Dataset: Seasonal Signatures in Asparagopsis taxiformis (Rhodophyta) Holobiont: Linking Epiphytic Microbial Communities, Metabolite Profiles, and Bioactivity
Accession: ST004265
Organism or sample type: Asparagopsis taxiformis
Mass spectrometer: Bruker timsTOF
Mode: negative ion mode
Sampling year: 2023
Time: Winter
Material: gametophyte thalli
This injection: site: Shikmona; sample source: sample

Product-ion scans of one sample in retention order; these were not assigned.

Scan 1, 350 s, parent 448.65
{"peaks": {"126.90": 1000}}

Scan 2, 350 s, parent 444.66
{"peaks": {"126.91": 1000}}

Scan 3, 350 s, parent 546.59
{"peaks": {"126.91": 1000}}

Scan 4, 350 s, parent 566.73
{"peaks": {"402.75": 336, "374.75": 500, "322.93": 598, "320.94": 434, "230.81": 459, "126.91": 1000, "116.93": 467}}

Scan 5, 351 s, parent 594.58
{"peaks": {"126.91": 1000}}

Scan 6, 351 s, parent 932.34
{"peaks": {"126.91": 1000}}

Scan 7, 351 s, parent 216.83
{"peaks": {"172.84": 1000}}

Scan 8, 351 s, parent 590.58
{"peaks": {"126.91": 1000}}

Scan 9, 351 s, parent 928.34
{"peaks": {"464.66": 23, "462.67": 21, "126.90": 1000}}

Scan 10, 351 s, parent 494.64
{"peaks": {"126.94": 118, "126.91": 1000}}

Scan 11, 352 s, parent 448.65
{"peaks": {"126.91": 1000}}

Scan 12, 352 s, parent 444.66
{"peaks": {"126.91": 1000}}

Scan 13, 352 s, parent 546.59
{"peaks": {"322.76": 22, "126.91": 1000}}

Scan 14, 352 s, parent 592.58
{"peaks": {"126.91": 1000}}

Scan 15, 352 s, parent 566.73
{"peaks": {"402.75": 396, "126.91": 1000, "116.93": 457}}

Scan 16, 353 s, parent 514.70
{"peaks": {"308.82": 130, "141.07": 144, "126.91": 1000}}

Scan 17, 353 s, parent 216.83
{"peaks": {"172.84": 1000}}

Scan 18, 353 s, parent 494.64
{"peaks": {"126.91": 1000}}

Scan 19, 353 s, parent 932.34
{"peaks": {"466.67": 20, "126.91": 1000}}

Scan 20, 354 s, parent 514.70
{"peaks": {"308.82": 111, "307.81": 135, "180.83": 119, "126.91": 1000}}

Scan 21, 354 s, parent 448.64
{"peaks": {"126.91": 1000}}

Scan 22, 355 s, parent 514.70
{"peaks": {"263.84": 129, "126.90": 1000}}

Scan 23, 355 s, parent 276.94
{"peaks": {"276.93": 216, "126.90": 1000}}

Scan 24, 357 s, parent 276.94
{"peaks": {"276.93": 298, "126.91": 1000}}

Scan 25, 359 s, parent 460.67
{"peaks": {"164.90": 1000}}

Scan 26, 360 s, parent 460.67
{"peaks": {"126.90": 1000}}

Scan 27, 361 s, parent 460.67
{"peaks": {"349.09": 447, "126.91": 1000}}

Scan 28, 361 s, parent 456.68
{"peaks": {"126.90": 1000}}

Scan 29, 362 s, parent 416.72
{"peaks": {"126.90": 1000}}

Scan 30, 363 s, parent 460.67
{"peaks": {"218.91": 455, "126.90": 1000}}

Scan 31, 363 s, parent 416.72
{"peaks": {"126.91": 1000}}

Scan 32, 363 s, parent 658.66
{"peaks": {"578.74": 655, "576.74": 288, "336.96": 316, "126.91": 1000, "109.00": 237}}

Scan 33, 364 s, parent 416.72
{"peaks": {"126.91": 1000}}

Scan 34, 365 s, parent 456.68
{"peaks": {"126.91": 1000}}

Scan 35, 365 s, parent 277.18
{"peaks": {"277.18": 1000, "205.16": 366}}

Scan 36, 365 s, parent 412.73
{"peaks": {"126.90": 1000}}

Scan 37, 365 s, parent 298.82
{"peaks": {"299.05": 768, "221.07": 1000}}

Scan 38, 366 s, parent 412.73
{"peaks": {"212.11": 1000, "126.91": 979}}

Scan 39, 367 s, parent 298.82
{"peaks": {"299.17": 1000}}

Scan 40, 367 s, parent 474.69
{"peaks": {"294.90": 1000, "233.01": 1000}}
